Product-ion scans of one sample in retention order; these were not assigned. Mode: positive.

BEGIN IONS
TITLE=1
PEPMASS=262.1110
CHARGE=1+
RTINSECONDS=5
73.0473 46
91.0578 56
95.9420 3
116.0521 4
173.0245 4
220.7931 7
221.0846 11
239.0951 100
END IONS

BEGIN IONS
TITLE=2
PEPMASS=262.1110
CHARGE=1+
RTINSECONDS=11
73.0475 41
75.0392 3
91.0579 51
116.0530 4
221.0835 11
224.2811 5
230.9940 4
239.0949 100
END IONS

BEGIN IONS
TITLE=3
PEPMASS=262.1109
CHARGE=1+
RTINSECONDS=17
73.0474 50
85.9868 4
91.0579 55
95.1144 4
101.0369 5
221.0836 11
239.0950 100
END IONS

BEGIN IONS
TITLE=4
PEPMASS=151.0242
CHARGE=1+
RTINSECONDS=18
67.0548 23
81.0703 35
81.9455 33
93.0702 40
95.0860 52
100.0242 25
105.0701 39
107.0858 24
109.0652 38
109.1019 25
116.9663 51
117.9665 49
123.0801 55
128.0194 39
135.9731 21
140.9830 31
146.0293 27
151.0242 100
END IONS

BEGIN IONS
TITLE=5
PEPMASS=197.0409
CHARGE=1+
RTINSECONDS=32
57.0705 2
67.0548 2
68.0500 2
103.0502 4
123.0918 2
143.0302 3
151.0865 5
156.0138 7
173.9974 3
174.0247 100
179.0312 4
192.0353 57
197.0410 73
END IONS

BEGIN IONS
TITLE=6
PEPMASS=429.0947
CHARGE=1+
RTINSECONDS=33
90.9772 2
132.0035 11
134.0191 4
149.0301 14
191.0407 13
206.0879 3
231.0211 2
276.0934 11
293.1195 100
315.0889 6
333.1006 3
END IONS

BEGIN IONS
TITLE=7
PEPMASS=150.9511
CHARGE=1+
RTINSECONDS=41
61.0113 100
63.0071 14
70.9585 5
72.9377 18
73.0475 23
87.9069 4
90.9483 12
91.0578 40
100.0097 7
105.9172 6
108.0165 9
109.0151 49
117.9172 5
120.9407 27
135.9277 13
138.9511 20
139.0166 5
150.9512 25
END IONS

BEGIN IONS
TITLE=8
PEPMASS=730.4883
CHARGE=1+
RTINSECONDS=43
74.0970 100
147.1851 12
183.1624 89
185.1594 16
216.7675 16
292.2272 6
294.2249 2
303.3374 4
401.2950 2
676.7279 2
END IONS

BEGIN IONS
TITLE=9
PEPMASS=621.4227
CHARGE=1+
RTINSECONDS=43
68.9918 2
74.0970 100
147.1856 9
183.1623 65
185.1590 15
187.8786 2
223.1235 3
345.3016 3
END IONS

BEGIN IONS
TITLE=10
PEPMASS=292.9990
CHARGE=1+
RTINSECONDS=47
61.0113 84
101.0606 5
134.9563 30
134.9796 6
149.0237 10
150.9514 25
152.9663 16
168.9622 12
172.9922 40
178.9457 29
196.9561 38
232.9958 100
233.0332 11
250.9551 5
END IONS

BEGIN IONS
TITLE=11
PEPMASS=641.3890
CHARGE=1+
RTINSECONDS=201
57.0705 6
74.0970 100
89.0602 5
133.0862 4
145.1261 2
167.8612 3
177.1124 3
216.9139 14
216.9400 5
303.3295 4
327.2769 3
415.2525 11
488.3404 8
END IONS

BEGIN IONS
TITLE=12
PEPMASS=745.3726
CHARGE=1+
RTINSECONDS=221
144.0808 29
212.1281 16
224.1281 3
355.2012 100
END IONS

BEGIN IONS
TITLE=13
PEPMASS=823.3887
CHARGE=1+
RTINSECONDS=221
144.0809 28
212.1281 15
289.7635 3
303.3221 6
355.2016 100
479.6534 3
END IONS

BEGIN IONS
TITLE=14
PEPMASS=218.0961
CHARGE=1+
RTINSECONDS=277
118.8749 2
166.9456 5
176.9335 8
184.9552 4
194.9436 80
212.9520 16
218.0963 100
END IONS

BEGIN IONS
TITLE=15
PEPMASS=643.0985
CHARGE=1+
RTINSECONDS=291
149.0574 3
303.3222 3
332.1465 79
332.1914 5
333.1501 100
334.1526 84
350.1559 6
351.1602 8
352.1618 5
373.1766 3
375.1790 3
401.2081 3
END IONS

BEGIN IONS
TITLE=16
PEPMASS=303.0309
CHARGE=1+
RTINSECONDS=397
181.0887 2
190.0654 8
191.0731 24
205.0770 3
207.0921 7
220.1003 5
221.1074 24
222.1147 23
259.9901 6
270.9804 3
271.9891 11
274.0036 6
287.0031 3
288.0070 12
301.0161 41
303.0314 100
END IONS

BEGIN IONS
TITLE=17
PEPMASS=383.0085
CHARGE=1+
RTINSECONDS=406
285.9930 3
292.9715 4
313.9875 14
316.0497 3
323.9749 4
341.9828 32
355.9610 46
359.9924 100
360.0423 6
END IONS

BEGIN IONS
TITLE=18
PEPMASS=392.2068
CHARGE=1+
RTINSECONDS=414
57.0706 11
69.0341 6
74.0970 100
165.0547 14
181.0496 24
251.0914 11
319.1176 19
END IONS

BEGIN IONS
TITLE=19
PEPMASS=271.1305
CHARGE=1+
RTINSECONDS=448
55.0093 4
56.9930 4
95.8744 5
248.0030 4
271.1290 100
END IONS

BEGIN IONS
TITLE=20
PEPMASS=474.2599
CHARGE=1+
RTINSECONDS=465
57.0706 12
74.0970 100
137.0233 5
160.9857 4
218.2701 21
263.3129 5
303.3194 5
END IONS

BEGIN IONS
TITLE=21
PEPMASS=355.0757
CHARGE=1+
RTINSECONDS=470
69.0341 100
89.0663 4
126.1591 4
165.0547 95
217.0078 76
287.0493 42
323.0481 6
325.0193 4
355.0745 25
END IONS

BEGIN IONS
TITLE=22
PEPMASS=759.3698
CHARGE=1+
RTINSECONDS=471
97.9119 6
125.8339 5
216.7667 44
225.9663 5
273.8279 7
303.3296 12
405.2104 40
446.1434 7
602.2957 11
759.3675 100
END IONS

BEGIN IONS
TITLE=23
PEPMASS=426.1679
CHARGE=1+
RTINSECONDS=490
57.0705 9
74.0970 100
215.0105 5
218.0716 6
255.0092 3
255.0417 51
303.3283 3
320.0450 3
335.0675 6
353.0783 13
END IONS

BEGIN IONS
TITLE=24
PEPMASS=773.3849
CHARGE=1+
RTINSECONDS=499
85.9293 8
189.8849 8
247.1045 10
248.1362 7
303.3226 18
305.1569 7
419.2275 50
476.2466 7
572.2820 10
602.2983 10
714.1227 6
773.3839 100
END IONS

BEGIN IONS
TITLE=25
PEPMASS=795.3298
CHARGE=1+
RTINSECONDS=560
160.0347 5
205.0943 3
248.1365 3
294.1423 9
317.1583 4
363.1634 3
391.1950 16
413.1768 6
460.2157 6
474.1996 12
482.1974 3
513.2492 4
541.2415 4
559.2494 2
584.2833 18
630.2900 15
727.3423 100
749.3248 6
END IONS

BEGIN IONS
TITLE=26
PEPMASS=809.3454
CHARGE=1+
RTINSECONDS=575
174.0505 4
205.0940 3
294.1421 8
303.3256 3
317.1582 2
363.1628 4
377.1464 2
405.2105 15
427.1939 6
474.1942 10
496.2120 3
513.2470 3
541.2405 4
559.2508 3
584.2834 16
630.2901 12
741.3583 100
763.3403 6
END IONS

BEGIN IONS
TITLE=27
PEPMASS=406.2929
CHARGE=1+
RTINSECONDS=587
74.0970 23
76.0438 7
159.0734 8
201.0685 8
217.1500 43
228.0884 7
250.0019 6
303.3193 15
324.0551 8
347.2585 11
406.2939 100
END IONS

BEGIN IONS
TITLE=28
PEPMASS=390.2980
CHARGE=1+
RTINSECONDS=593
74.0971 21
219.8043 12
303.3203 5
313.3537 6
390.3004 100
END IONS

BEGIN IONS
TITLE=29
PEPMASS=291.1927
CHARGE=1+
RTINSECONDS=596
57.0707 6
85.1014 6
89.0607 6
94.0350 5
123.1174 9
139.8237 5
252.3056 6
291.1937 100
END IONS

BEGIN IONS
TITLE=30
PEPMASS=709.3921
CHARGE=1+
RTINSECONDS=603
51.0632 5
303.3342 11
691.3857 19
709.3979 100
END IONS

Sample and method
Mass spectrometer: Q Exactive HF
Preparation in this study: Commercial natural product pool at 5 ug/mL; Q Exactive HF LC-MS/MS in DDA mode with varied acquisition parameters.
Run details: dose: 5 ug/mL; method: DDA, Top 15; material: commercial natural products pool
Title: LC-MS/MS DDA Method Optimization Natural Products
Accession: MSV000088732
